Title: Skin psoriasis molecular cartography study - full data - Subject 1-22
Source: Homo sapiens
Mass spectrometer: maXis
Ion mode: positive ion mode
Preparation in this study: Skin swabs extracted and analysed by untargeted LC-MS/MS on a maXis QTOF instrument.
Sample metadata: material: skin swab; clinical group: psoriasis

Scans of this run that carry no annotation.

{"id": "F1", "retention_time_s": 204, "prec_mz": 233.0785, "ms2": [[233.0800, 100], [205.0155, 1], [173.0849, 1], [159.9098, 1], [86.0958, 2]]}

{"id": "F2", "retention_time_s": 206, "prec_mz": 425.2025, "ms2": [[345.0641, 26], [291.1130, 55], [281.1386, 27], [264.1165, 65], [263.1108, 81], [247.0016, 28], [245.1010, 79], [135.0998, 100], [133.0857, 25], [117.0879, 72]]}

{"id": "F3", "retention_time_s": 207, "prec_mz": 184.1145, "ms2": [[184.1137, 100], [179.1127, 17], [163.1050, 8], [161.0985, 69], [160.0712, 9], [159.9684, 9], [155.0698, 9], [97.9698, 9], [97.0478, 11], [75.0250, 11]]}

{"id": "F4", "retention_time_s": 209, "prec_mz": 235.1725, "ms2": [[229.9996, 12], [217.1231, 14], [87.0966, 18], [86.0960, 100], [86.0362, 7]]}

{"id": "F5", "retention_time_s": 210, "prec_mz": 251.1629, "ms2": [[251.1623, 100], [248.8422, 15], [229.9963, 37], [227.9445, 19], [225.0110, 17], [223.0574, 16], [217.1024, 15], [204.9476, 11], [191.1048, 20], [145.1010, 5]]}

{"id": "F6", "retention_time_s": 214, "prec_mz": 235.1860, "ms2": [[233.0413, 10], [232.0494, 11], [219.0996, 15], [195.9475, 11], [191.0618, 12], [152.9475, 16], [149.0559, 15], [125.0331, 18], [87.1024, 14], [86.0940, 100]]}

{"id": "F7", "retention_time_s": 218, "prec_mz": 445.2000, "ms2": [[443.2270, 43], [407.0028, 25], [385.1630, 41], [367.1558, 46], [355.1632, 65], [341.1023, 26], [290.0152, 25], [179.0724, 100], [137.0618, 90], [115.0804, 28]]}

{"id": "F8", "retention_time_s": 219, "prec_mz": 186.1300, "ms2": [[186.1302, 100], [181.1316, 9], [163.1145, 64], [146.1032, 7], [145.0995, 9], [144.1369, 8], [127.0945, 10], [117.0715, 12], [99.0644, 15], [93.0299, 10]]}

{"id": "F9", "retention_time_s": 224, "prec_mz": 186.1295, "ms2": [[186.1326, 97], [181.1234, 50], [171.0366, 11], [164.1128, 25], [163.1143, 100], [159.0052, 12], [153.0177, 9], [145.1040, 24], [144.1399, 17], [127.0976, 14]]}

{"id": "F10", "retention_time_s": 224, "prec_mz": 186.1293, "ms2": [[181.1257, 23], [165.1128, 6], [164.1165, 4], [163.1152, 100], [136.9429, 6], [117.0625, 4], [93.0317, 6], [90.0479, 5], [84.9615, 8]]}

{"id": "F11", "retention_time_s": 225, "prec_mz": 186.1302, "ms2": [[186.1338, 86], [182.1252, 9], [181.1243, 57], [164.1126, 13], [163.1154, 100], [145.1041, 11], [127.0941, 19], [111.0516, 10], [95.0154, 15], [93.0375, 18]]}

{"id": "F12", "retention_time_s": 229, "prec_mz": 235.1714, "ms2": [[229.9866, 16], [175.0751, 34], [167.9481, 8], [86.0968, 100]]}

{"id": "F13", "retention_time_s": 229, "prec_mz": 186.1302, "ms2": [[186.1300, 86], [181.1250, 47], [164.1150, 16], [163.1140, 100], [145.1031, 20], [125.0973, 9], [98.9800, 7], [93.0344, 7], [84.9592, 8]]}

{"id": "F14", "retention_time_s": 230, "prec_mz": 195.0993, "ms2": [[195.1010, 100], [188.8458, 9], [163.0346, 13]]}

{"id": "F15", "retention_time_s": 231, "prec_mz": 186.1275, "ms2": [[186.1298, 46], [183.1160, 5], [181.1257, 33], [165.1165, 7], [164.1172, 13], [163.1153, 100], [145.1078, 8], [128.0952, 5], [127.0892, 7], [103.0555, 7]]}

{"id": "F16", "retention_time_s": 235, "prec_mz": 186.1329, "ms2": [[186.1314, 68], [181.9507, 6], [181.1242, 16], [177.0118, 6], [164.1142, 12], [164.0521, 8], [163.1148, 100], [145.1011, 17], [127.0911, 8], [119.0034, 8]]}

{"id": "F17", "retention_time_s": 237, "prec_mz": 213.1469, "ms2": [[213.1462, 100], [194.1227, 4], [162.0077, 5]]}

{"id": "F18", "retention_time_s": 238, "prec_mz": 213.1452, "ms2": [[213.1477, 100], [194.1578, 13], [173.0934, 4], [167.1038, 2]]}

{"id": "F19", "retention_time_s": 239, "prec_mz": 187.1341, "ms2": [[183.1259, 12], [182.1304, 18], [181.1233, 24], [170.0840, 10], [164.1160, 11], [163.1140, 100], [145.1015, 5], [127.0966, 12], [99.0603, 12]]}

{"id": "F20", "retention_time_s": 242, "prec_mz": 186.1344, "ms2": [[181.9467, 10], [181.1236, 18], [169.0830, 6], [164.1181, 11], [163.1150, 100], [145.1052, 13], [127.0954, 19], [99.0611, 9]]}

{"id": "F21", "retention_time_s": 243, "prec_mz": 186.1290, "ms2": [[186.1308, 98], [182.1247, 14], [181.1283, 29], [164.1187, 21], [163.1164, 100], [135.0840, 10], [127.0958, 16], [121.0707, 8], [109.1056, 7], [93.0352, 7]]}

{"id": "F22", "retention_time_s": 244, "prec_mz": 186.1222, "ms2": [[181.1250, 26], [164.1144, 11], [163.1426, 4], [163.1147, 100], [158.0787, 3], [145.1033, 10], [127.0981, 7], [121.0686, 4], [117.0675, 3], [107.0522, 6]]}

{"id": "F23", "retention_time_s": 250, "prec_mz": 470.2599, "ms2": [[470.2632, 20], [453.2243, 27], [364.1641, 15], [319.1249, 16], [292.1411, 20], [291.1440, 100], [197.0230, 18], [183.0305, 22], [157.0478, 28], [117.0881, 18]]}

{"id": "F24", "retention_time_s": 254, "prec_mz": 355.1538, "ms2": [[355.1544, 64], [353.2342, 6], [215.1286, 6], [179.0737, 35], [178.0985, 10], [177.0926, 95], [163.0759, 21], [145.0650, 9], [138.0615, 8], [137.0594, 100]]}

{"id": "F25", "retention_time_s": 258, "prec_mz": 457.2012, "ms2": [[444.2662, 62], [367.1270, 90], [283.0776, 79], [275.0590, 76], [231.1845, 100], [221.0193, 84], [215.1227, 60], [177.0544, 56], [155.0658, 63], [87.0416, 98]]}

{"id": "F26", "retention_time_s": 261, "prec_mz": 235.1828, "ms2": [[235.1799, 100], [218.0278, 2], [209.0525, 2], [201.1459, 1], [169.0535, 2], [159.0219, 1], [145.1185, 2], [87.1010, 2], [86.0938, 12]]}

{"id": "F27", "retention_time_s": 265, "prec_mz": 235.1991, "ms2": [[230.9944, 11], [217.0873, 16], [125.0332, 14], [86.9260, 8], [86.0951, 100]]}

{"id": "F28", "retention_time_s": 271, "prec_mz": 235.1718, "ms2": [[171.1162, 12], [123.0817, 11], [86.0952, 100]]}

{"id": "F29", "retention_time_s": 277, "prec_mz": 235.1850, "ms2": [[133.0832, 15], [113.0594, 12], [101.0541, 14], [87.0999, 8], [86.0962, 100]]}

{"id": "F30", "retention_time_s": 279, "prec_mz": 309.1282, "ms2": [[309.1307, 100], [293.1325, 8], [273.2198, 8], [267.0853, 5], [249.1052, 7], [195.1383, 7], [193.0542, 5], [187.0296, 6], [182.9932, 11], [165.1233, 5]]}
